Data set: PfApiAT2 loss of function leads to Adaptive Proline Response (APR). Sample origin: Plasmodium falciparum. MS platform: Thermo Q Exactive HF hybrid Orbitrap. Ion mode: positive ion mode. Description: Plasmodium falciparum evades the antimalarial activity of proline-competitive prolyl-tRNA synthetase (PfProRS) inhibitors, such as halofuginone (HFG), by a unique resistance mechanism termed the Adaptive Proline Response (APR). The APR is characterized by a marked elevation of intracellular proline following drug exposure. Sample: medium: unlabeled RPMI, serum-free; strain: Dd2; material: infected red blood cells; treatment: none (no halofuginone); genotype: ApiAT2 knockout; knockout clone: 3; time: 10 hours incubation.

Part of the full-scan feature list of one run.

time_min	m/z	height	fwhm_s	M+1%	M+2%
2.67	170.117	8.4e5	14	-	-
2.67	200.092	4.6e5	13	15	-
2.67	258.097	4.4e5	18	14	-
2.68	391.149	4.1e5	17	-	-
2.69	630.191	1.9e6	9	46	10
2.69	684.197	3.4e5	9	-	-
2.70	86.096	2.7e5	7	-	-
2.73	251.185	1.2e6	16	14	-
2.73	683.194	7.1e5	10	-	-
2.73	179.128	3.9e5	13	-	-
2.74	199.060	3.7e5	13	-	-
2.74	117.091	2.8e5	11	-	-
2.74	375.154	2.7e5	18	24	-
2.74	118.065	5.8e5	23	-	-
2.75	108.081	6.4e5	14	-	-
2.75	158.027	3.6e6	3	-	-
2.75	193.143	5.8e5	14	12	-
2.77	186.218	5.0e5	3	-	-
2.79	74.352	4.6e5	6	-	-
2.80	355.063	2.1e6	11	23	4
2.82	158.027	3.8e6	26	-	-
2.82	74.352	1.0e6	2	-	-
2.83	697.209	2.7e6	8	42	33
2.83	675.136	4.0e5	6	-	-
2.83	74.463	3.7e5	3	-	-
2.83	676.131	3.5e5	5	-	-
2.83	118.065	5.3e5	1	-	-
2.83	616.228	3.2e5	5	-	-
2.86	118.065	5.4e5	3	-	-
2.86	74.463	5.0e5	2	-	-
2.89	615.184	2.4e6	21	-	-
2.89	72.460	4.0e5	6	-	-
2.90	124.087	3.9e6	5	-	-
2.91	214.085	3.8e5	9	-	-
2.92	655.153	1.3e6	23	22	-
2.92	673.181	9.8e5	23	-	-
2.92	668.187	8.7e5	22	-	-
2.92	118.065	5.8e5	5	-	-
2.92	74.574	4.3e5	23	-	-
2.92	690.107	2.7e5	4	-	-
2.94	667.184	2.1e6	24	-	-
2.94	654.150	3.4e6	26	-	-
2.94	74.352	1.6e6	7	-	-
2.94	650.158	6.9e5	21	-	-
2.94	74.463	5.8e5	3	-	-
2.94	72.460	4.5e5	3	-	-
2.95	74.352	1.5e6	4	-	-
2.95	74.096	9.6e5	3	-	-
2.95	616.135	6.6e5	17	-	-
2.95	616.108	2.7e5	17	-	-
2.98	665.167	3.0e5	13	-	-
2.98	616.155	9.7e5	12	-	-
2.98	669.155	6.4e5	16	-	-
2.98	657.202	5.3e5	16	-	-
2.98	72.460	4.1e5	5	-	-
2.99	74.463	5.5e5	3	-	-
2.99	118.065	5.3e5	2	-	-
3.00	74.096	9.5e5	2	-	-
3.00	124.087	3.7e6	3	-	-
3.04	74.352	1.4e6	2	-	-
3.04	74.463	5.2e5	2	-	-
3.04	633.174	8.4e5	28	24	-
3.07	74.463	4.7e5	1	-	-
3.07	118.065	5.5e5	4	-	-
3.08	74.352	1.4e6	4	-	-
3.08	72.460	3.8e5	2	-	-
3.09	214.085	3.9e5	3	-	-
3.09	72.460	3.6e5	3	-	-
3.10	118.065	5.1e5	2	-	-
3.12	118.065	5.5e5	2	-	-
3.13	74.574	2.9e5	1	-	-
3.14	165.112	3.3e5	20	-	-
3.14	118.065	5.1e5	1	-	-
3.15	685.173	5.9e5	15	-	-
3.15	616.228	3.9e5	7	37	-
3.15	616.217	3.4e5	5	38	-
3.15	74.096	1.7e6	2	-	-
3.17	668.146	1.1e6	29	-	-
3.17	676.131	3.6e5	9	-	-
3.19	674.133	1.2e6	11	-	-
3.19	74.352	1.0e6	5	-	-
3.19	113.035	5.0e5	3	-	-
3.19	102.128	4.4e5	5	-	-
3.20	108.081	9.3e5	2	-	-
3.21	158.027	3.8e6	4	-	-
3.22	651.144	3.0e6	19	-	-
3.22	355.063	2.9e6	14	22	-
3.22	192.051	1.5e6	13	9	-
3.22	650.135	1.2e6	9	-	-
3.22	108.081	1.1e6	2	-	-
3.22	667.139	9.9e5	18	-	-
3.22	703.139	6.6e5	10	48	68
3.22	118.065	5.7e5	6	-	-
3.22	102.128	5.6e5	3	-	-
3.22	675.136	4.8e5	12	-	-
3.22	631.161	3.9e5	8	-	-
3.22	666.130	3.9e5	28	-	-
3.22	686.113	3.7e5	11	-	-
3.22	74.463	3.4e5	2	-	-
3.22	186.213	2.9e5	4	-	-
3.22	688.110	2.7e5	11	-	-
3.23	334.302	2.7e5	2	-	-
3.27	220.118	3.8e5	16	-	-
3.28	108.081	1.1e6	3	-	-
3.29	97.040	3.4e5	14	-	-
3.31	113.035	1.3e6	12	-	-
3.31	108.081	1.2e6	2	-	-
3.35	186.213	3.6e5	10	-	-
3.35	144.982	3.1e5	1	-	-
3.36	212.164	4.6e5	28	-	-
3.36	214.085	3.8e5	3	-	-
3.37	347.123	2.1e6	15	17	-
3.37	653.143	3.7e5	10	-	-
3.37	186.213	3.6e5	4	-	-
3.39	108.081	1.3e6	2	-	-
3.43	152.070	5.0e5	20	-	-
3.43	186.213	3.8e5	6	-	-
3.43	108.081	1.3e6	2	-	-
3.45	108.081	1.3e6	1	-	-
3.45	170.081	4.9e5	20	-	-
3.45	687.170	3.2e5	12	-	-
3.46	115.095	1.8e6	4	3	-
3.46	102.128	6.8e5	15	-	-
3.49	686.176	3.8e5	14	-	-
3.51	74.096	2.9e6	26	-	-
3.51	685.173	9.2e5	13	-	-
3.51	158.027	3.9e6	18	-	-
3.51	102.128	7.6e5	13	-	-
3.51	632.170	1.8e6	14	39	-
3.51	144.065	4.6e5	17	10	10
3.53	115.095	2.2e6	7	-	-
3.54	124.087	2.1e6	1	-	-
3.54	208.064	7.1e5	17	-	-
3.54	186.213	4.2e5	7	-	-
3.54	186.228	3.5e5	4	-	-
3.54	114.095	2.9e5	10	-	-
3.56	158.027	3.8e6	2	-	-
3.59	158.027	3.7e6	1	-	-
3.60	186.218	1.2e6	3	-	-
3.60	124.087	1.8e6	1	-	-
3.62	158.027	4.0e6	4	-	-
3.62	108.081	1.5e6	10	-	-
3.63	115.095	1.7e6	5	-	-
3.65	124.087	2.3e6	3	-	-
3.66	680.181	2.8e5	14	28	-
3.67	108.081	1.7e6	3	-	-
3.67	274.176	4.8e5	23	-	-
3.68	81.053	6.7e5	4	-	-
3.68	124.087	2.6e6	2	-	-
3.68	130.159	1.6e6	25	-	-
3.68	714.152	4.5e5	13	-	-
3.69	158.027	3.9e6	1	-	-
3.69	123.055	7.0e5	2	-	-
3.71	74.096	3.5e6	7	-	-
3.71	678.175	2.9e6	13	40	-
3.71	731.179	1.8e6	15	44	37
3.71	250.987	1.3e6	69	-	-
3.71	186.218	1.2e6	3	-	-
3.71	186.214	6.8e5	2	-	-
3.71	100.076	3.8e5	15	-	-
3.71	80.948	3.4e5	26	-	-
3.73	108.081	1.7e6	2	-	-
3.73	170.081	9.4e5	6	-	-
3.73	186.213	5.7e5	17	-	-
3.73	734.179	2.7e5	15	-	-
3.74	124.039	6.1e5	5	-	-
3.75	214.085	4.0e5	11	-	-
3.75	187.218	2.8e5	8	-	-
3.76	186.213	6.6e5	5	-	-
3.77	124.087	3.6e6	6	-	-
3.79	124.087	3.7e6	1	-	-
3.80	118.065	6.8e5	39	-	-
3.80	102.128	6.9e5	9	-	-
3.80	158.027	4.0e6	7	-	-
3.81	130.159	2.2e6	7	-	-
3.82	108.081	2.0e6	5	-	-
3.82	187.219	2.8e5	5	-	-
3.82	669.179	2.1e6	4	42	37
3.82	170.081	9.6e5	10	-	-
3.82	614.180	4.2e5	4	39	-
3.83	339.288	2.9e5	2	-	-
3.83	86.096	2.9e5	1	-	-
3.83	674.134	2.7e5	2	35	36
3.83	151.096	1.5e6	2	-	-
3.83	652.152	8.3e5	4	32	33
3.83	697.210	4.3e5	3	51	39
3.84	187.218	3.2e5	3	-	-
3.84	74.096	2.6e6	1	-	-
3.84	108.081	2.0e6	2	-	-
3.84	114.092	1.9e6	3	-	-
3.86	74.096	3.3e6	2	-	-
3.86	89.060	3.6e5	3	-	-
3.88	102.128	5.8e5	1	-	-
3.89	125.090	2.9e5	51	-	-
3.91	108.081	2.4e6	2	-	-
3.91	717.199	2.4e6	9	49	42
3.91	338.049	1.0e6	1	-	-
3.91	194.067	9.8e5	17	-	-
3.91	340.046	7.1e5	2	-	-
3.91	347.123	6.2e5	22	-	-
